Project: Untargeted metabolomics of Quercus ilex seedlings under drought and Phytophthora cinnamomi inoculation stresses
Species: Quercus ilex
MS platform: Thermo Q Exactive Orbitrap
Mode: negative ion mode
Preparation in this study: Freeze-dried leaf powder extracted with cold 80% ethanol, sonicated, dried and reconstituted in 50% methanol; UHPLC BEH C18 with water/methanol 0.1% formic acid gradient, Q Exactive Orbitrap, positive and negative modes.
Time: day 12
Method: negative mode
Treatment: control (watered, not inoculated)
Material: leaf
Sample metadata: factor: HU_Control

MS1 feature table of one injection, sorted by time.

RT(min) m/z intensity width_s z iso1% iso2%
5.53 889.0711 7.5e5 3 1 35 -
5.53 134.8945 1.0e6 4 - - -
5.53 403.1604 8.5e5 4 1 20 -
5.53 113.5551 8.2e5 3 - - -
5.54 843.2864 1.5e6 3 1 49 16
5.54 595.2026 9.2e5 3 1 26 -
5.54 451.1029 7.6e5 3 1 32 -
5.54 563.3113 7.6e5 2 1 22 -
5.55 459.1481 6.4e6 3 1 18 4
5.55 617.1328 4.1e6 2 1 27 -
5.55 565.3212 1.7e6 3 1 32 -
5.55 443.1320 1.7e6 3 1 19 -
5.55 499.1795 1.5e6 3 1 27 -
5.55 781.2709 1.2e6 5 1 47 -
5.55 514.3238 1.0e6 3 1 27 -
5.55 175.0973 1.0e6 3 - - -
5.55 571.1274 9.4e5 2 - - -
5.55 569.2642 9.1e5 3 1 37 -
5.55 529.1710 8.8e5 3 1 29 -
5.55 417.1401 8.6e5 3 1 25 -
5.55 113.9887 8.0e6 1 - - -
5.55 487.3054 3.0e6 3 1 29 32
5.55 112.9819 2.9e6 7 - - -
5.55 381.1316 1.6e6 3 1 16 25
5.55 537.1974 8.8e5 3 1 33 -
5.55 279.1235 7.8e5 3 - - -
5.56 583.2798 1.5e6 3 - - -
5.56 509.2021 9.3e5 3 1 36 -
5.57 215.0097 5.3e6 21 - - -
5.57 541.1345 5.0e6 3 1 31 6
5.57 112.9817 3.0e6 8 - - -
5.57 505.1924 1.0e6 3 1 24 -
5.57 476.0982 8.6e5 3 - - -
5.57 671.2546 8.4e5 3 1 31 -
5.57 367.1524 6.8e6 3 1 18 32
5.57 487.1812 8.4e5 3 - - -
5.57 577.1896 8.3e5 3 1 34 -
5.57 515.1741 7.8e5 4 - - -
5.58 429.1527 3.4e6 5 1 20 -
5.58 447.1870 2.5e6 3 1 21 -
